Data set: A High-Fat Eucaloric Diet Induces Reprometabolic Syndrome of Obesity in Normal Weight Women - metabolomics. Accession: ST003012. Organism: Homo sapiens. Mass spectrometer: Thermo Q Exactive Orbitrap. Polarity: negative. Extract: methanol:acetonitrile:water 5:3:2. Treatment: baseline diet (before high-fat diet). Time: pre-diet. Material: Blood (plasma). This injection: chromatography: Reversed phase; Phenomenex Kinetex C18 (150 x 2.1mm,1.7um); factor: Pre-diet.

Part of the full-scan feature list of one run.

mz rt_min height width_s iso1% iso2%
245.043 0.54 8.4e4 2 - -
196.894 0.54 7.8e4 5 - -
378.981 0.54 7.1e4 2 - -
335.036 0.54 6.9e4 2 - -
189.051 0.54 6.7e4 2 - -
437.979 0.54 5.3e4 3 - -
88.987 0.55 3.0e5 5 - -
152.045 0.55 1.5e5 7 - -
441.972 0.55 1.2e5 3 - -
727.980 0.55 9.5e4 4 70 -
176.022 0.55 7.6e4 4 - -
115.002 0.55 7.5e4 4 - -
420.482 0.55 6.6e4 2 - -
84.008 0.55 2.6e5 11 - -
134.896 0.55 1.6e5 5 - -
209.030 0.55 1.5e5 5 - -
172.027 0.55 1.5e5 3 - -
161.011 0.55 1.2e5 4 - -
193.035 0.55 1.1e5 4 - -
116.003 0.55 9.6e4 3 - -
149.011 0.55 9.2e4 4 - -
370.980 0.55 8.3e4 3 - -
332.479 0.55 7.2e4 1 - -
141.959 0.55 6.4e4 2 - -
117.029 0.55 5.3e4 4 - -
329.483 0.56 3.8e5 2 - -
85.999 0.56 3.7e5 3 - -
300.005 0.56 3.7e5 3 - -
80.915 0.56 3.7e5 4 - -
340.001 0.56 3.1e5 4 16 -
328.485 0.56 2.7e5 2 - -
355.985 0.56 2.6e5 2 - -
274.105 0.56 2.5e5 3 - -
108.918 0.56 2.3e5 3 - -
464.986 0.56 2.0e5 3 - -
368.986 0.56 1.8e5 4 - -
415.948 0.56 1.8e5 3 - -
383.485 0.56 1.8e5 1 - -
74.939 0.56 1.8e5 3 - -
407.990 0.56 1.7e5 3 - -
479.946 0.56 1.7e5 3 - -
305.977 0.56 1.7e5 3 - -
331.481 0.56 1.6e5 3 - -
174.860 0.56 1.5e5 3 - -
461.992 0.56 1.4e5 2 - -
91.965 0.56 1.4e5 3 - -
384.484 0.56 1.3e5 2 - -
252.974 0.56 1.2e5 3 - -
149.045 0.56 1.2e5 2 - -
156.983 0.56 1.2e5 3 - -
176.858 0.56 1.1e5 3 - -
447.982 0.56 1.1e5 2 - -
159.844 0.56 1.0e5 3 - -
353.986 0.56 9.5e4 2 - -
161.841 0.56 9.3e4 2 - -
110.916 0.56 7.8e4 1 - -
222.010 0.56 7.5e4 2 - -
199.037 0.56 6.7e4 3 - -
178.949 0.56 5.5e4 2 - -
179.856 0.56 4.1e4 2 - -
342.987 0.57 3.7e5 3 - -
246.982 0.57 3.5e5 3 - -
123.948 0.57 3.4e5 3 - -
354.986 0.57 3.4e5 3 - -
330.482 0.57 3.0e5 2 - -
462.990 0.57 2.8e5 3 - -
299.986 0.57 2.8e5 3 - -
724.975 0.57 2.6e5 3 - -
147.029 0.57 2.6e5 4 - -
111.019 0.57 2.6e5 6 - -
409.986 0.57 2.5e5 2 - -
432.975 0.57 2.2e5 3 - -
106.921 0.57 2.0e5 3 - -
227.984 0.57 1.9e5 3 - -
382.486 0.57 1.8e5 2 - -
460.993 0.57 1.7e5 3 - -
688.997 0.57 1.7e5 4 - -
164.835 0.57 1.6e5 2 - -
760.952 0.57 1.6e5 3 - -
357.982 0.57 1.6e5 1 - -
358.980 0.57 1.5e5 2 - -
490.490 0.57 1.4e5 2 - -
515.992 0.57 1.4e5 2 - -
177.859 0.57 1.4e5 4 - -
178.858 0.57 1.3e5 4 - -
422.479 0.57 1.2e5 2 - -
726.972 0.57 1.2e5 3 - -
208.934 0.57 1.1e5 3 - -
762.949 0.57 1.1e5 4 - -
201.802 0.57 1.0e5 3 - -
408.987 0.57 1.0e5 2 - -
395.967 0.57 9.6e4 3 - -
198.934 0.57 9.5e4 3 - -
435.490 0.57 9.0e4 1 - -
485.979 0.57 8.4e4 3 - -
138.030 0.57 8.1e4 6 - -
224.007 0.57 7.6e4 2 - -
118.000 0.57 6.8e4 2 - -
99.006 0.57 5.6e4 4 - -
125.945 0.57 3.6e5 3 - -
129.018 0.57 3.2e5 5 - -
290.993 0.57 2.9e5 3 - -
102.018 0.57 2.4e5 6 - -
180.859 0.57 2.0e5 4 - -
151.873 0.57 1.9e5 3 - -
411.983 0.57 1.8e5 2 - -
190.892 0.57 1.3e5 3 - -
434.972 0.57 1.3e5 3 - -
417.946 0.57 1.2e5 3 - -
192.889 0.57 1.1e5 3 - -
487.975 0.57 1.1e5 2 - -
189.040 0.57 1.1e5 2 - -
466.983 0.57 1.1e5 2 - -
286.026 0.57 9.9e4 2 - -
179.860 0.57 8.9e4 3 - -
513.996 0.57 5.4e4 2 - -
170.056 0.57 5.4e4 3 - -
210.931 0.57 5.3e4 2 - -
108.901 0.57 4.7e4 2 - -
175.062 0.57 4.7e4 3 - -
156.865 0.58 2.9e5 3 - -
176.836 0.58 2.2e5 2 - -
160.061 0.58 2.0e5 3 - -
182.031 0.58 2.0e5 2 - -
129.029 0.58 1.4e5 6 - -
156.924 0.58 1.4e5 3 - -
200.931 0.58 1.3e5 2 - -
173.842 0.58 1.0e5 1 - -
175.839 0.58 9.7e4 1 - -
168.831 0.58 9.0e4 2 - -
100.932 0.58 7.3e4 3 - -
182.056 0.58 5.7e4 3 - -
158.862 0.58 5.6e4 3 - -
152.001 0.58 4.6e4 3 - -
204.994 0.58 2.2e5 1 - -
130.050 0.58 2.0e5 3 - -
463.954 0.58 1.6e5 3 - -
96.921 0.58 1.4e5 3 - -
167.996 0.58 1.0e5 3 - -
180.999 0.58 1.0e5 2 - -
725.977 0.58 9.6e4 3 - -
96.019 0.58 8.9e4 3 - -
158.938 0.58 8.6e4 2 - -
335.982 0.58 8.3e4 1 - -
140.009 0.58 6.7e4 2 - -
142.050 0.58 6.1e4 3 - -
330.016 0.58 5.6e4 2 - -
166.012 0.59 3.8e5 1 - -
548.000 0.59 3.8e5 1 - -
141.066 0.59 3.4e5 7 - -
296.038 0.59 3.0e5 2 - -
139.870 0.59 2.8e5 1 - -
199.010 0.59 2.4e5 1 - -
206.031 0.59 2.4e5 1 - -
195.050 0.59 2.1e5 3 - -
112.998 0.59 1.9e5 2 - -
187.009 0.59 1.8e5 2 - -
163.839 0.59 1.7e5 2 - -
124.014 0.59 1.7e5 2 - -
165.837 0.59 1.7e5 2 - -
169.863 0.59 1.6e5 1 - -
403.950 0.59 1.5e5 2 - -
165.040 0.59 1.4e5 4 - -
90.018 0.59 1.3e5 2 - -
443.921 0.59 1.3e5 3 - -
369.983 0.59 1.1e5 3 - -
710.980 0.59 9.5e4 2 - -
690.003 0.59 8.8e4 3 - -
459.912 0.59 8.1e4 1 - -
264.989 0.59 7.9e4 1 - -
213.879 0.59 7.3e4 3 - -
366.985 0.59 7.3e4 2 - -
139.001 0.59 7.0e4 1 - -
139.025 0.59 7.0e4 2 - -
437.917 0.59 6.6e4 2 - -
189.988 0.59 6.5e4 2 - -
112.014 0.59 6.5e4 2 - -
693.005 0.59 6.2e4 3 - -
441.925 0.59 5.9e4 2 - -
293.992 0.59 5.8e4 3 - -
84.019 0.59 4.9e4 2 - -
99.924 0.59 3.8e5 2 - -
141.016 0.59 3.5e5 2 - -
136.050 0.59 3.3e5 7 - -
125.034 0.59 2.9e5 9 - -
127.000 0.59 2.9e5 2 - -
122.035 0.59 2.8e5 8 - -
146.982 0.59 2.8e5 1 - -
98.965 0.59 2.4e5 2 - -
107.024 0.59 2.4e5 6 - -
108.019 0.59 1.9e5 7 - -
201.025 0.59 1.7e5 1 - -
118.898 0.59 1.7e5 2 - -
110.035 0.59 1.6e5 9 - -
172.946 0.59 1.5e5 1 - -
134.035 0.59 1.5e5 2 - -
96.008 0.59 1.4e5 10 - -
148.051 0.59 1.4e5 6 - -
152.886 0.59 1.2e5 2 - -
260.024 0.59 1.2e5 1 - -
138.889 0.59 1.1e5 4 - -
121.039 0.59 1.1e5 8 - -
172.993 0.59 9.8e4 1 - -
110.023 0.59 9.6e4 4 - -
234.976 0.59 9.3e4 1 - -
73.969 0.59 8.5e4 1 - -
215.936 0.59 8.3e4 2 - -
165.004 0.59 8.2e4 1 - -
127.014 0.59 7.7e4 6 - -
152.883 0.59 6.9e4 1 - -
152.937 0.59 6.7e4 2 - -
128.045 0.59 6.5e4 2 - -
120.055 0.59 6.4e4 2 - -
97.003 0.59 5.9e4 5 - -
126.903 0.59 5.2e4 2 - -
80.024 0.59 5.1e4 2 - -
121.013 0.59 4.9e4 1 - -
189.087 0.59 4.9e4 2 - -
135.970 0.60 3.2e5 2 - -
177.033 0.60 2.1e5 1 - -
73.028 0.60 1.5e5 3 - -
187.097 0.60 1.3e5 1 - -
157.011 0.60 1.2e5 1 - -
143.045 0.60 1.1e5 6 - -
158.081 0.60 6.1e4 1 - -
127.039 0.60 5.0e4 1 - -
76.957 0.60 4.3e4 1 - -
148.024 0.60 3.7e4 1 - -
116.024 0.60 3.6e4 2 - -
318.016 0.60 3.3e4 2 - -
159.040 0.60 3.1e4 1 - -
321.966 0.61 3.5e5 2 - -
160.892 0.61 2.1e5 19 - -
159.893 0.61 2.0e5 27 - -
181.050 0.61 1.9e5 1 - -
164.895 0.61 1.2e5 28 - -
84.989 0.61 1.2e5 2 - -
323.963 0.61 1.1e5 2 - -
158.892 0.61 1.0e5 27 - -
383.988 0.61 7.3e4 1 - -
216.853 0.61 4.2e4 1 - -
218.963 0.61 2.5e4 2 - -
194.905 0.61 3.0e5 2 - -
162.893 0.61 2.8e5 26 - -
346.011 0.61 1.9e5 8 - -
331.995 0.61 1.6e5 8 - -
161.893 0.61 1.1e5 26 - -
383.967 0.61 9.4e4 3 - -
260.999 0.61 8.8e4 1 - -
150.022 0.61 7.6e4 1 - -
100.984 0.61 6.4e4 1 - -
244.998 0.61 5.8e4 2 - -
195.905 0.61 5.1e4 1 - -
154.946 0.61 4.1e4 1 - -
403.926 0.61 4.0e4 4 - -
630.992 0.61 4.0e4 2 - -
237.871 0.61 3.9e4 2 - -
234.872 0.61 3.8e4 2 - -
203.020 0.63 3.5e5 2 - -
114.018 0.63 2.2e5 9 - -
205.017 0.63 1.3e5 2 - -
243.039 0.63 1.2e5 2 - -
292.059 0.63 9.0e4 1 - -
181.965 0.63 8.5e4 2 - -
411.004 0.63 7.9e4 1 - -
181.037 0.63 7.0e4 2 - -
79.956 0.63 6.6e4 2 - -
274.141 0.63 5.5e4 2 - -
265.021 0.63 4.8e4 2 - -
214.048 0.63 2.7e4 1 - -
304.071 0.64 2.6e5 2 - -
313.113 0.64 2.4e5 2 - -
146.058 0.64 2.0e5 2 - -
120.011 0.64 1.8e5 2 - -
230.992 0.64 5.1e4 3 - -
175.024 0.64 3.7e5 2 - -
159.029 0.64 3.6e5 2 - -
213.017 0.64 3.4e5 2 - -
125.023 0.64 3.1e5 2 - -
95.012 0.64 2.9e5 2 - -
323.110 0.64 2.7e5 2 - -
117.018 0.64 2.7e5 3 - -
167.043 0.64 2.6e5 3 - -
310.115 0.64 2.4e5 2 - -
193.035 0.64 2.3e5 2 - -
213.049 0.64 1.9e5 3 - -
300.076 0.64 1.7e5 1 - -
141.018 0.64 1.7e5 2 - -
357.104 0.64 1.6e5 2 - -
247.023 0.64 1.6e5 2 - -
434.107 0.64 1.5e5 2 - -
204.981 0.64 1.4e5 1 - -
83.012 0.64 1.3e5 1 - -
299.098 0.64 1.1e5 2 - -
97.028 0.64 1.0e5 2 - -
443.593 0.64 9.0e4 1 - -
254.044 0.64 9.0e4 2 - -
218.067 0.64 7.9e4 2 - -
271.067 0.64 7.8e4 3 - -
347.108 0.64 7.0e4 3 - -
159.077 0.64 7.0e4 3 - -
443.093 0.64 6.9e4 1 - -
461.086 0.64 6.7e4 1 - -
395.096 0.64 6.5e4 2 - -
302.101 0.64 5.9e4 1 - -
342.140 0.64 5.9e4 1 - -
355.137 0.64 5.8e4 2 - -
249.020 0.64 5.7e4 2 - -
168.066 0.64 5.6e4 1 - -
210.065 0.64 5.1e4 1 - -
107.034 0.64 5.1e4 4 - -
253.057 0.64 4.8e4 2 - -
200.053 0.64 4.7e4 1 - -
148.060 0.64 4.3e4 2 - -
255.072 0.64 3.6e4 2 - -
232.047 0.64 3.5e4 2 - -
116.931 0.64 3.5e4 3 - -
488.035 0.64 3.4e4 5 - -
287.086 0.64 3.2e4 2 - -
242.052 0.64 3.1e4 2 - -
164.038 0.64 3.0e4 5 - -
217.019 0.64 2.9e4 1 - -
291.013 0.64 2.3e4 2 - -
178.050 0.65 3.6e5 1 - -
353.062 0.65 1.1e5 2 71 -
344.075 0.65 9.9e4 2 - -
237.061 0.65 9.9e4 2 - -
222.062 0.65 8.4e4 2 - -
99.044 0.65 8.2e4 2 - -
307.115 0.65 5.9e4 2 - -
296.992 0.65 4.9e4 2 - -
186.038 0.65 4.7e4 3 - -
226.057 0.65 4.6e4 2 - -
296.099 0.65 3.8e4 1 - -
99.007 0.65 1.2e5 2 - -
282.120 0.65 1.0e5 1 - -
241.999 0.65 8.1e4 8 - -
151.060 0.65 8.0e4 2 - -
261.059 0.65 7.5e4 2 - -
217.047 0.65 6.4e4 2 - -
132.065 0.65 5.8e4 3 - -
261.979 0.65 4.7e4 2 - -
245.028 0.65 3.4e4 4 - -
167.055 0.66 3.0e5 2 - -
102.055 0.66 2.6e5 2 - -
381.978 0.66 2.3e5 9 - -
88.987 0.66 2.0e5 2 - -
304.000 0.66 1.4e5 7 - -
366.109 0.66 1.2e5 1 - -
201.038 0.66 1.0e5 4 - -
381.102 0.66 9.6e4 3 - -
341.109 0.66 7.9e4 1 - -
162.076 0.66 6.8e4 2 - -
139.000 0.66 5.5e4 5 - -
220.976 0.66 5.5e4 1 - -
321.081 0.66 4.9e4 4 - -
547.169 0.66 4.9e4 1 - -
227.104 0.66 4.8e4 2 - -
387.115 0.66 3.7e4 2 - -
247.044 0.66 3.3e4 4 - -
124.014 0.66 2.9e4 2 - -
220.119 0.66 2.6e5 1 - -
196.074 0.66 1.6e5 1 - -
340.161 0.66 1.2e5 1 - -
199.037 0.66 9.1e4 2 - -
152.046 0.66 8.3e4 1 - -
142.050 0.66 8.2e4 2 - -
306.168 0.66 8.0e4 1 - -
222.098 0.66 7.8e4 2 - -
207.051 0.66 4.1e4 3 - -
153.030 0.66 3.4e4 3 - -
66.008 0.66 2.6e4 5 - -
98.043 0.66 2.3e4 5 - -
151.025 0.67 1.5e5 1 - -
134.027 0.67 6.5e4 1 - -
144.066 0.67 3.2e4 3 - -
263.104 0.68 3.7e5 1 - -
128.071 0.68 3.1e5 1 - -
279.039 0.68 1.5e5 2 - -
157.086 0.68 1.3e5 2 - -
328.108 0.68 1.1e5 1 - -
289.068 0.68 1.0e5 1 - -
184.058 0.68 8.0e4 1 - -
245.078 0.68 6.6e4 1 - -
248.054 0.68 6.4e4 1 - -
150.039 0.68 5.3e4 1 - -
145.086 0.68 5.0e4 1 - -
137.023 0.68 4.1e4 2 - -
165.018 0.68 3.1e4 3 - -
135.044 0.68 2.7e4 2 - -
100.932 0.68 3.4e5 3 - -
283.994 0.68 1.9e5 8 - -
310.151 0.68 1.9e5 1 - -
171.102 0.68 1.6e5 1 - -
285.002 0.68 1.4e5 9 - -
202.048 0.68 1.2e5 1 - -
313.053 0.68 1.2e5 3 - -
159.102 0.68 1.2e5 1 - -
171.946 0.68 8.7e4 4 - -
143.070 0.68 8.5e4 9 - -
